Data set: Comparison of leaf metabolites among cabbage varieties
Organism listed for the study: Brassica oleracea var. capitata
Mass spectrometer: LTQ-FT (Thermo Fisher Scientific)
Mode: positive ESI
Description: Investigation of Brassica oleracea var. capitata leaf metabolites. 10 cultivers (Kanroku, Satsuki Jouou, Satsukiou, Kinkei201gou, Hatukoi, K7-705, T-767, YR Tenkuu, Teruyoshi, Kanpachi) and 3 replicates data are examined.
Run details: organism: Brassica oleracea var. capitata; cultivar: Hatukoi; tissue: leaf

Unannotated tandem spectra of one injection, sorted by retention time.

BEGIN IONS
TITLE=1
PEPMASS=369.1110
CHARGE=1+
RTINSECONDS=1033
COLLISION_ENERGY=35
130.167 4
207.107 100
END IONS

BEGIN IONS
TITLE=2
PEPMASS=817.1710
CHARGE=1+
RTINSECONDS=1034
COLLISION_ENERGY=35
247.145 9
338.825 8
396.413 16
399.355 11
442.455 21
569.742 32
598.719 21
621.676 6
686.802 100
687.758 11
729.470 68
739.066 19
742.503 63
743.438 62
745.080 13
751.003 10
759.107 37
785.563 7
794.672 30
799.441 54
END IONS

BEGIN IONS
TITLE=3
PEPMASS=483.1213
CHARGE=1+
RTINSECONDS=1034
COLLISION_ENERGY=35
235.163 16
280.225 14
283.227 12
327.700 26
342.132 11
370.186 7
385.311 23
396.336 11
407.498 7
464.949 100
466.476 5
END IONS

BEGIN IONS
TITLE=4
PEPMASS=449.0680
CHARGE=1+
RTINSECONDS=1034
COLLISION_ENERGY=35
173.051 3
190.223 4
195.142 7
196.157 4
207.108 100
259.015 3
266.875 3
287.053 19
301.069 5
354.103 5
369.053 62
430.968 24
432.151 7
434.868 18
END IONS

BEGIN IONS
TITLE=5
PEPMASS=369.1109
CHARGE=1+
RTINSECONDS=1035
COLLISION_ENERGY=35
207.057 100
END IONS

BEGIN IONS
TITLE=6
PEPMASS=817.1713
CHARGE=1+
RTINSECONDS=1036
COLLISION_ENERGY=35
438.195 5
478.295 4
534.129 11
556.906 23
558.997 20
607.633 9
613.316 7
655.156 4
672.150 5
673.011 24
679.794 13
685.980 13
686.848 38
690.513 10
708.790 28
736.116 38
743.016 100
743.734 21
781.319 21
794.611 18
800.034 7
END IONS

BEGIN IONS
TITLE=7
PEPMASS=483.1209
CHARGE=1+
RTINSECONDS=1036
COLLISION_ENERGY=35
177.071 3
310.229 6
321.088 14
338.999 4
340.081 4
352.296 6
396.994 12
429.234 3
438.309 12
458.743 5
465.192 100
465.986 51
END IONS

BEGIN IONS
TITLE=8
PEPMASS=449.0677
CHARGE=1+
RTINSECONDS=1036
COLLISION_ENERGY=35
146.986 4
162.166 4
173.215 4
207.156 100
262.922 6
265.144 5
268.990 6
287.171 8
298.083 6
301.205 9
302.290 9
318.902 7
320.172 4
325.259 5
342.349 3
362.835 6
368.970 42
413.239 9
416.672 5
430.216 8
431.043 11
432.048 3
435.420 10
439.719 15
END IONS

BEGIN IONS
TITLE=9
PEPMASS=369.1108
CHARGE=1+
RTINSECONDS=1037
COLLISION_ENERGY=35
130.130 5
207.047 100
END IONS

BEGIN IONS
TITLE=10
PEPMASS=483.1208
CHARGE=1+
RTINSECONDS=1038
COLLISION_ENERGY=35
210.817 4
233.185 11
239.218 4
275.338 3
303.048 5
310.286 3
320.240 29
321.276 10
344.091 3
360.778 3
362.443 5
369.144 22
370.667 4
384.192 4
387.473 5
401.710 8
419.110 6
430.402 4
439.034 12
448.328 8
451.270 7
454.111 6
457.767 9
464.872 21
465.479 100
466.146 19
END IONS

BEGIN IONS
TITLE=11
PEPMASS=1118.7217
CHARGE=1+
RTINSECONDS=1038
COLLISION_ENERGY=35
598.202 100
649.092 65
END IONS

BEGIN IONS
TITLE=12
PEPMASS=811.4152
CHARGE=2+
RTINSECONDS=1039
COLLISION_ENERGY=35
665.894 6
666.627 11
680.149 65
680.950 14
722.696 17
723.632 3
728.071 5
736.314 37
736.975 100
737.921 5
788.205 26
789.114 6
793.124 6
793.776 8
801.877 4
994.468 4
1065.447 6
1066.491 9
1164.535 16
1165.548 15
1166.602 5
1221.543 6
1222.563 10
END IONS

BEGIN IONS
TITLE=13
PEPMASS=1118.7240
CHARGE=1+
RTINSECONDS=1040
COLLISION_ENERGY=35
1090.579 100
END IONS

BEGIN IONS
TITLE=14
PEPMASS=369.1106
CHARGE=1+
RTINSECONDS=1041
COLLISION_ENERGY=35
130.124 4
207.045 100
249.119 6
351.172 3
352.092 3
END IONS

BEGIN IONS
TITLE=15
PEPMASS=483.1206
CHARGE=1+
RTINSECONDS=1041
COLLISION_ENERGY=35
147.173 7
195.127 5
257.310 6
267.184 18
291.218 6
303.294 8
307.990 12
310.214 8
320.293 5
321.364 46
324.084 10
336.225 27
369.004 13
371.405 6
377.197 22
384.280 15
385.293 5
399.132 8
400.299 24
419.144 13
420.245 10
438.388 3
441.967 23
448.745 5
453.049 14
459.433 7
461.378 7
463.473 7
465.448 100
466.373 6
469.296 14
471.540 21
474.807 8
END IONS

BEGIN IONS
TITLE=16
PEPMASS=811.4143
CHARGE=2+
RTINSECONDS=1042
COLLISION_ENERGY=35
666.166 12
666.968 4
680.159 35
680.956 14
722.790 10
723.565 4
727.929 4
736.725 100
737.508 31
788.460 22
793.262 6
793.976 7
801.864 5
994.447 4
1065.465 5
1066.548 6
1164.583 10
1165.536 13
1166.541 5
1222.553 5
END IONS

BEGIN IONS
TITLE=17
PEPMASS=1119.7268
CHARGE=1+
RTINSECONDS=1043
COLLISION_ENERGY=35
485.490 57
740.369 100
876.338 90
END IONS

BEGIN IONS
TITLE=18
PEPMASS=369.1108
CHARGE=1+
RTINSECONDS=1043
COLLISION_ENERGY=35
130.106 6
147.030 4
156.058 4
172.109 4
201.090 3
207.151 100
249.062 11
314.992 12
327.111 12
336.169 5
339.007 4
350.892 14
359.753 4
END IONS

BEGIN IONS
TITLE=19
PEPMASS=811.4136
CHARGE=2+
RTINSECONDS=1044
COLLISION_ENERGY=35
665.772 6
666.416 11
679.761 20
680.587 40
722.606 10
723.414 6
728.517 3
736.650 100
737.452 25
788.212 17
788.933 6
793.212 4
794.089 4
801.694 6
994.588 5
1065.568 5
1066.553 6
1164.538 12
1165.587 11
1166.591 5
1221.548 5
1222.614 6
END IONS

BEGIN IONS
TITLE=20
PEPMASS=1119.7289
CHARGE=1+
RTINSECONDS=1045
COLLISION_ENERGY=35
704.702 100
973.009 59
END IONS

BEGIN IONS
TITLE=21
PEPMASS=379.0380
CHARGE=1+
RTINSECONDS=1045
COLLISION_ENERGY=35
309.995 31
311.000 100
END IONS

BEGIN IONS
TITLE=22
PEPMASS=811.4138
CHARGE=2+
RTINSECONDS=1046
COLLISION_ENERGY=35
666.130 15
680.044 50
680.996 8
722.362 7
723.006 6
736.639 100
737.412 19
787.868 13
788.588 15
793.270 9
794.122 4
801.805 6
994.450 5
1065.531 6
1066.580 4
1164.519 15
1165.615 12
1166.632 4
1221.709 7
1222.670 5
END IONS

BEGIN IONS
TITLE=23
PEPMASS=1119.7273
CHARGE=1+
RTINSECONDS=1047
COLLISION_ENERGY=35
877.475 26
957.737 26
1040.222 100
1091.332 63
END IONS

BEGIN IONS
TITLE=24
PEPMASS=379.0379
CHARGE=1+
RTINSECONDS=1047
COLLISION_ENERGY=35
309.992 33
310.948 100
END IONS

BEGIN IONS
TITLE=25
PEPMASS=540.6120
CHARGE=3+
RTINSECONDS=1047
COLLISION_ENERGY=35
347.148 100
354.419 4
361.325 5
378.890 16
384.042 16
411.926 13
418.328 17
419.113 7
434.978 9
443.112 4
456.818 13
494.336 15
497.155 3
511.577 6
522.486 19
523.411 19
808.328 12
END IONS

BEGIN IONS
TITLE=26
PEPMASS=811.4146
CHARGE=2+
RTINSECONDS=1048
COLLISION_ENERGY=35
308.213 3
666.170 14
680.099 49
680.948 12
722.720 10
723.402 5
727.732 4
736.684 100
737.553 20
788.253 21
789.151 5
793.263 6
794.078 5
994.492 3
1065.519 5
1066.513 6
1164.612 11
1165.567 13
1166.646 5
1221.513 3
1222.645 7
END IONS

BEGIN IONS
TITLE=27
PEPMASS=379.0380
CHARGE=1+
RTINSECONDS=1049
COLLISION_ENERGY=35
310.140 45
310.989 100
END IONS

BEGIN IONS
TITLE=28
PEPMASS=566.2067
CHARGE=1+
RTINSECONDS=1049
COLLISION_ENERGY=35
201.109 6
207.217 17
224.166 6
225.119 84
238.881 4
318.675 20
324.951 11
334.249 8
346.287 17
429.196 3
442.031 16
448.935 4
449.994 13
466.234 5
467.369 10
468.565 5
485.396 100
486.326 69
491.391 19
503.991 4
509.309 5
537.579 21
538.434 5
540.542 8
547.646 4
548.309 47
549.350 8
END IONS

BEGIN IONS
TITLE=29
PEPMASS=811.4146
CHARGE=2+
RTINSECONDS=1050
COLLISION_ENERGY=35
665.992 10
680.128 44
681.010 10
722.717 14
736.644 100
737.521 15
787.806 9
788.570 11
793.212 6
801.683 6
994.473 3
1065.486 5
1066.523 5
1164.538 13
1165.490 10
1166.606 3
1221.614 5
1222.584 6
END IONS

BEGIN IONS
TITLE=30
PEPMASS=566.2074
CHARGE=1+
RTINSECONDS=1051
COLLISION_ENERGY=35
175.225 13
207.155 33
210.872 6
225.190 100
227.235 7
318.235 3
325.105 21
373.398 4
386.234 35
416.313 8
466.959 7
468.377 25
476.354 6
485.431 24
486.325 42
494.670 5
505.401 4
527.754 36
530.151 12
549.041 9
END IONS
